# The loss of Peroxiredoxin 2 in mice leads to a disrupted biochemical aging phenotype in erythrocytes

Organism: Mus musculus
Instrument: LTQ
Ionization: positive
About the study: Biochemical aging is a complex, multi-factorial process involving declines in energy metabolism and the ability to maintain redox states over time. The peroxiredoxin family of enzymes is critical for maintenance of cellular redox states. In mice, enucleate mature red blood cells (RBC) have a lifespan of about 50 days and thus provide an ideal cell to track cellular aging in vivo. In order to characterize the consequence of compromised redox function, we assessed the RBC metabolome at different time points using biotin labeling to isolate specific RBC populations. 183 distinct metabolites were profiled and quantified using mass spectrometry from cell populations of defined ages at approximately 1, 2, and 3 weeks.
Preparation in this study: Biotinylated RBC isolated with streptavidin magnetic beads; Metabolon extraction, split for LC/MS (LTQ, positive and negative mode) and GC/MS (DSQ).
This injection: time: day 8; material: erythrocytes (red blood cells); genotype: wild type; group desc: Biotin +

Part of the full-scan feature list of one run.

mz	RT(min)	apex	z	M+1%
398.1	4.61	1.7e4	-	-
414.1	4.61	1.2e4	-	-
338.2	4.62	3.0e4	-	-
399.2	4.62	1.9e4	-	-
423.1	4.62	1.5e4	-	-
413.4	4.62	1.5e4	-	-
421.7	4.62	1.5e4	-	-
825.6	4.62	1.2e4	-	-
717.3	4.62	1.0e4	-	-
337.2	4.63	6.3e4	-	-
270.3	4.63	4.1e4	-	-
643.7	4.63	3.8e4	-	-
410.2	4.63	3.7e4	-	-
645.8	4.63	3.4e4	-	-
267.2	4.63	3.3e4	-	-
407.5	4.63	2.1e4	-	-
322.3	4.63	2.0e4	-	-
605.9	4.63	1.9e4	-	-
346.3	4.63	1.9e4	-	-
648.5	4.63	1.7e4	-	-
416.2	4.63	1.6e4	-	-
360.2	4.63	1.6e4	-	-
642.8	4.63	1.6e4	-	-
729.9	4.63	1.6e4	-	-
422.4	4.63	1.3e4	-	-
606.3	4.63	1.1e4	-	-
428.1	4.63	1.0e4	-	-
341.4	4.63	1.0e4	-	-
313.2	4.64	5.3e4	-	-
335.2	4.64	2.6e4	-	-
617.0	4.64	2.2e4	-	-
345.2	4.64	2.0e4	-	-
415.1	4.64	1.3e4	-	-
613.0	4.64	1.2e4	-	-
726.8	4.64	1.0e4	-	-
207.0	4.64	4.7e4	-	-
409.3	4.64	3.3e4	-	-
412.9	4.64	2.9e4	-	-
261.1	4.64	2.7e4	-	-
623.8	4.64	1.3e4	-	-
400.2	4.64	1.2e4	-	-
358.3	4.64	1.2e4	-	-
567.1	4.64	1.1e4	-	-
175.0	4.65	6.7e4	-	-
628.0	4.65	2.5e4	-	-
425.6	4.65	2.3e4	-	-
367.3	4.65	1.4e4	-	-
633.7	4.65	1.0e4	-	-
347.5	4.65	1.0e4	-	-
639.2	4.65	3.3e4	-	-
640.2	4.65	2.2e4	-	-
352.2	4.65	2.0e4	-	-
805.3	4.65	2.0e4	-	-
626.2	4.65	1.4e4	-	-
630.4	4.65	1.4e4	-	-
291.4	4.65	1.4e4	-	-
634.8	4.65	1.3e4	-	-
420.1	4.65	1.2e4	-	-
194.2	4.66	5.2e4	-	-
523.7	4.66	2.6e4	1	38
132.2	4.66	1.9e4	-	-
650.1	4.66	1.7e4	-	-
520.3	4.66	1.4e4	-	-
362.1	4.66	1.0e4	-	-
468.4	4.66	9.9e3	-	-
524.1	4.67	2.6e4	-	-
484.2	4.67	2.2e4	-	-
376.4	4.67	1.2e4	-	-
635.5	4.67	1.2e4	-	-
646.3	4.67	1.2e4	-	-
661.0	4.68	3.1e4	1	55
534.0	4.68	2.0e4	1	41
648.0	4.68	1.7e4	-	-
343.5	4.68	1.4e4	-	-
292.2	4.68	1.3e4	-	-
357.2	4.68	1.2e4	-	-
538.0	4.68	1.0e4	-	-
241.1	4.68	4.9e4	-	-
239.2	4.68	4.6e4	-	-
282.0	4.68	3.7e4	-	-
542.6	4.68	1.7e4	-	-
534.5	4.68	1.3e4	-	-
319.5	4.68	1.1e4	-	-
245.1	4.69	8.5e4	-	-
826.6	4.69	8.5e4	1	65
104.2	4.69	5.5e4	-	-
273.2	4.69	5.4e4	-	-
329.3	4.69	4.2e4	-	-
541.2	4.69	3.9e4	-	-
825.4	4.69	3.8e4	-	-
317.2	4.69	3.7e4	-	-
433.3	4.69	3.6e4	-	-
684.2	4.69	3.5e4	-	-
259.1	4.69	3.4e4	-	-
240.1	4.69	3.3e4	-	-
431.3	4.69	3.2e4	-	-
667.8	4.69	2.7e4	1	34
804.7	4.69	2.4e4	-	-
468.1	4.69	2.2e4	1	33
305.2	4.69	2.0e4	-	-
263.1	4.69	1.9e4	-	-
375.3	4.69	1.8e4	-	-
296.1	4.69	1.8e4	-	-
339.2	4.69	1.8e4	-	-
321.2	4.69	1.7e4	-	-
453.2	4.69	1.7e4	-	-
543.3	4.69	1.6e4	-	-
807.0	4.69	1.5e4	-	-
459.0	4.69	1.5e4	-	-
495.8	4.69	1.5e4	-	-
475.4	4.69	1.4e4	-	-
494.5	4.69	1.4e4	-	-
673.3	4.69	1.3e4	-	-
539.9	4.69	1.3e4	-	-
529.8	4.69	1.3e4	-	-
429.2	4.69	1.2e4	1	45
356.2	4.69	1.2e4	-	-
456.1	4.69	1.2e4	-	-
435.2	4.69	1.2e4	-	-
437.2	4.69	1.1e4	-	-
389.4	4.69	1.1e4	-	-
414.3	4.69	1.1e4	-	-
823.5	4.69	1.1e4	-	-
550.2	4.70	4.8e4	-	-
559.1	4.70	4.3e4	-	-
551.2	4.70	3.4e4	1	56
560.0	4.70	3.3e4	-	-
546.7	4.70	2.0e4	-	-
238.2	4.70	1.8e4	-	-
275.2	4.70	1.7e4	-	-
674.5	4.70	1.5e4	-	-
686.2	4.70	1.3e4	-	-
678.9	4.70	1.3e4	-	-
694.1	4.70	3.8e4	-	-
560.6	4.70	2.3e4	-	-
557.0	4.70	2.0e4	-	-
696.5	4.70	1.6e4	-	-
681.2	4.70	1.1e4	-	-
676.9	4.70	1.0e4	1	66
453.9	4.71	5.1e4	-	-
568.7	4.71	4.6e4	-	-
569.7	4.71	3.7e4	1	31
561.3	4.71	2.9e4	-	-
564.6	4.71	2.5e4	-	-
692.3	4.71	2.4e4	-	-
701.2	4.71	2.1e4	-	-
562.1	4.71	1.8e4	-	-
319.0	4.71	1.7e4	-	-
702.7	4.71	1.6e4	-	-
415.3	4.71	1.4e4	-	-
425.0	4.71	1.2e4	-	-
450.2	4.71	1.1e4	-	-
809.3	4.71	9.9e3	-	-
577.6	4.72	7.3e4	1	45
567.8	4.72	6.8e4	-	-
705.1	4.72	5.7e4	1	38
315.1	4.72	5.4e4	-	-
573.0	4.72	2.1e4	-	-
711.9	4.72	2.1e4	-	-
717.4	4.72	2.0e4	-	-
156.2	4.72	1.3e4	-	-
461.8	4.72	1.3e4	-	-
342.1	4.72	1.1e4	-	-
341.2	4.72	1.0e4	-	-
461.2	4.72	1.0e4	-	-
576.6	4.72	6.7e4	-	-
810.3	4.72	3.5e4	-	-
716.1	4.72	3.4e4	-	-
548.3	4.72	3.2e4	-	-
575.1	4.72	3.1e4	-	-
722.9	4.72	2.3e4	-	-
566.5	4.72	1.7e4	-	-
423.1	4.72	1.6e4	-	-
713.2	4.72	1.6e4	-	-
333.2	4.72	1.4e4	-	-
440.1	4.73	8.4e4	-	-
727.1	4.73	5.7e4	-	-
445.3	4.73	4.8e4	-	-
581.9	4.73	3.7e4	-	-
582.8	4.73	2.5e4	-	-
583.6	4.73	2.1e4	-	-
571.7	4.73	1.5e4	-	-
596.3	4.74	4.5e4	-	-
592.1	4.74	2.6e4	-	-
741.1	4.74	1.3e4	-	-
442.2	4.74	1.2e4	-	-
749.1	4.74	7.1e4	1	42
599.5	4.74	5.6e4	-	-
608.3	4.74	5.3e4	-	-
589.5	4.74	2.8e4	-	-
593.0	4.74	2.1e4	-	-
590.5	4.74	2.1e4	-	-
347.2	4.74	1.7e4	-	-
466.9	4.74	1.6e4	-	-
736.7	4.74	1.3e4	-	-
505.3	4.74	1.3e4	-	-
400.3	4.74	1.1e4	-	-
760.2	4.75	8.1e4	-	-
489.3	4.75	7.2e4	1	33
601.3	4.75	5.5e4	-	-
755.8	4.75	2.8e4	-	-
513.9	4.75	2.0e4	-	-
608.9	4.75	1.3e4	-	-
503.1	4.75	1.3e4	-	-
495.7	4.75	1.1e4	-	-
384.6	4.75	1.0e4	-	-
372.3	4.75	9.9e3	-	-
771.1	4.76	7.5e4	1	70
610.5	4.76	4.6e4	-	-
520.2	4.76	3.7e4	-	-
160.3	4.76	3.6e4	-	-
756.4	4.76	2.1e4	-	-
779.6	4.76	1.4e4	-	-
774.0	4.76	1.4e4	-	-
510.8	4.76	1.4e4	-	-
378.3	4.76	1.4e4	-	-
807.8	4.76	1.3e4	-	-
509.2	4.76	1.1e4	-	-
627.8	4.77	7.3e4	-	-
625.8	4.77	6.9e4	1	54
772.4	4.77	4.0e4	-	-
784.4	4.77	4.0e4	1	35
623.0	4.77	3.8e4	-	-
520.8	4.77	3.8e4	-	-
777.7	4.77	3.6e4	-	-
323.4	4.77	2.6e4	-	-
529.9	4.77	2.5e4	-	-
522.2	4.77	1.4e4	-	-
291.5	4.77	1.2e4	-	-
776.4	4.77	1.0e4	-	-
624.4	4.77	7.3e4	-	-
795.8	4.77	6.7e4	-	-
628.2	4.77	5.9e4	-	-
636.1	4.77	5.6e4	1	60
633.2	4.77	5.5e4	-	-
533.4	4.77	5.4e4	-	-
793.7	4.77	5.1e4	-	-
788.9	4.77	4.9e4	-	-
635.3	4.77	4.7e4	-	-
805.5	4.77	2.9e4	-	-
525.1	4.77	2.7e4	-	-
780.5	4.77	2.7e4	-	-
523.0	4.77	2.3e4	-	-
526.0	4.77	2.3e4	-	-
322.2	4.77	1.7e4	-	-
467.2	4.77	1.3e4	-	-
645.3	4.78	7.5e4	-	-
307.2	4.78	5.9e4	-	-
642.1	4.78	5.7e4	-	-
537.4	4.78	3.0e4	-	-
809.8	4.78	2.4e4	-	-
787.2	4.78	2.1e4	-	-
363.2	4.78	1.2e4	-	-
188.0	4.79	8.2e4	-	-
539.9	4.79	6.3e4	1	38
315.2	4.79	4.5e4	-	-
553.2	4.79	4.1e4	-	-
260.2	4.79	3.0e4	-	-
821.3	4.79	2.8e4	-	-
538.1	4.79	2.2e4	-	-
303.2	4.79	2.1e4	-	-
265.2	4.79	1.8e4	-	-
158.2	4.79	7.9e4	-	-
554.3	4.79	7.6e4	-	-
546.8	4.79	7.1e4	-	-
651.0	4.79	6.5e4	-	-
828.7	4.79	5.7e4	1	44
818.7	4.79	3.6e4	-	-
817.7	4.79	3.4e4	-	-
159.2	4.79	3.1e4	-	-
832.3	4.79	1.7e4	-	-
824.8	4.79	1.6e4	-	-
356.2	4.79	1.3e4	-	-
566.8	4.80	8.7e4	-	-
668.8	4.80	8.2e4	-	-
655.5	4.80	7.6e4	-	-
562.5	4.80	7.4e4	-	-
560.1	4.80	6.0e4	-	-
833.5	4.80	6.0e4	-	-
668.3	4.80	5.7e4	-	-
563.2	4.80	5.7e4	-	-
410.8	4.80	5.3e4	-	-
547.5	4.80	3.1e4	-	-
845.2	4.80	2.1e4	-	-
332.2	4.80	1.8e4	-	-
831.5	4.80	1.3e4	-	-
677.4	4.81	8.4e4	-	-
272.1	4.81	6.6e4	-	-
872.7	4.81	3.6e4	-	-
856.1	4.81	3.5e4	-	-
266.2	4.81	2.9e4	-	-
835.3	4.81	2.8e4	1	64
842.3	4.81	2.6e4	-	-
413.4	4.81	2.3e4	-	-
846.3	4.81	2.2e4	-	-
154.3	4.81	1.6e4	-	-
122.3	4.81	1.4e4	-	-
703.8	4.81	7.3e4	-	-
582.1	4.81	6.3e4	-	-
866.0	4.81	4.0e4	-	-
868.3	4.81	3.9e4	-	-
722.2	4.81	2.5e4	-	-
592.7	4.82	6.5e4	-	-
585.1	4.82	5.5e4	-	-
734.6	4.82	4.2e4	-	-
888.0	4.82	2.8e4	-	-
517.4	4.82	2.4e4	-	-
408.8	4.82	2.0e4	-	-
346.5	4.82	1.1e4	-	-
607.6	4.82	7.9e4	-	-
716.3	4.82	5.5e4	-	-
524.2	4.82	3.7e4	-	-
412.4	4.82	3.3e4	-	-
450.1	4.82	1.9e4	-	-
432.5	4.82	1.7e4	-	-
543.8	4.83	8.7e4	-	-
627.2	4.83	7.9e4	-	-
903.7	4.83	7.8e4	-	-
633.3	4.83	6.3e4	-	-
589.6	4.83	5.2e4	-	-
921.2	4.83	4.4e4	-	-
519.4	4.83	3.1e4	-	-
932.2	4.83	1.5e4	-	-
357.5	4.83	1.4e4	-	-
228.2	4.84	8.2e4	-	-
543.0	4.84	7.6e4	-	-
545.0	4.84	6.7e4	-	-
541.8	4.84	5.6e4	-	-
540.5	4.84	4.6e4	-	-
525.7	4.84	4.0e4	-	-
282.2	4.84	3.7e4	-	-
921.6	4.84	2.5e4	-	-
533.1	4.84	1.6e4	-	-
648.0	4.84	8.6e4	-	-
643.9	4.84	7.5e4	-	-
775.7	4.84	6.5e4	1	70
661.8	4.84	5.8e4	-	-
765.6	4.84	5.6e4	-	-
756.5	4.84	4.5e4	-	-
980.3	4.84	2.9e4	1	82
965.7	4.84	1.8e4	-	-
534.4	4.84	1.6e4	-	-
650.5	4.85	7.2e4	-	-
553.0	4.85	6.1e4	1	29
571.8	4.85	5.5e4	-	-
676.1	4.85	5.3e4	-	-
676.9	4.85	5.1e4	-	-
564.0	4.85	5.1e4	-	-
783.0	4.85	5.1e4	1	52
670.2	4.86	8.5e4	-	-
814.3	4.86	8.5e4	-	-
802.0	4.86	8.3e4	-	-
686.6	4.86	8.2e4	-	-
595.6	4.86	6.4e4	-	-
410.9	4.86	5.3e4	-	-
566.0	4.86	5.1e4	-	-
578.1	4.86	5.0e4	-	-
804.0	4.86	3.9e4	-	-
410.0	4.86	3.9e4	-	-
809.4	4.86	3.4e4	-	-
118.3	4.86	2.6e4	-	-
526.2	4.86	2.5e4	-	-
506.2	4.86	2.4e4	-	-
456.3	4.86	1.8e4	-	-
712.4	4.86	8.1e4	-	-
590.9	4.86	6.9e4	-	-
606.9	4.86	6.8e4	-	-
824.4	4.86	6.5e4	-	-
582.9	4.86	6.3e4	-	-
701.5	4.86	6.2e4	-	-
837.2	4.86	5.8e4	1	18
677.5	4.86	5.5e4	-	-
699.8	4.86	4.7e4	-	-
611.1	4.86	4.4e4	-	-
658.1	4.86	4.2e4	-	-
826.2	4.86	3.9e4	-	-
695.1	4.86	3.6e4	-	-
706.6	4.86	2.9e4	-	-
101.2	4.86	2.0e4	-	-
622.2	4.87	8.8e4	-	-
705.2	4.87	8.6e4	-	-
620.5	4.87	6.3e4	-	-
708.1	4.87	5.1e4	-	-
720.9	4.87	4.8e4	-	-
610.3	4.87	3.5e4	-	-
859.6	4.87	3.3e4	-	-
459.3	4.87	2.7e4	-	-
717.2	4.87	2.2e4	-	-
259.4	4.87	2.1e4	-	-
481.2	4.87	1.6e4	-	-
533.6	4.87	1.4e4	-	-
625.9	4.88	8.3e4	1	41
725.7	4.88	4.4e4	-	-
560.1	4.88	3.8e4	-	-
770.8	4.88	2.6e4	-	-
716.4	4.88	2.6e4	-	-
729.5	4.88	2.0e4	-	-
646.3	4.88	1.7e4	-	-
479.3	4.88	1.3e4	-	-
126.2	4.88	1.2e4	-	-
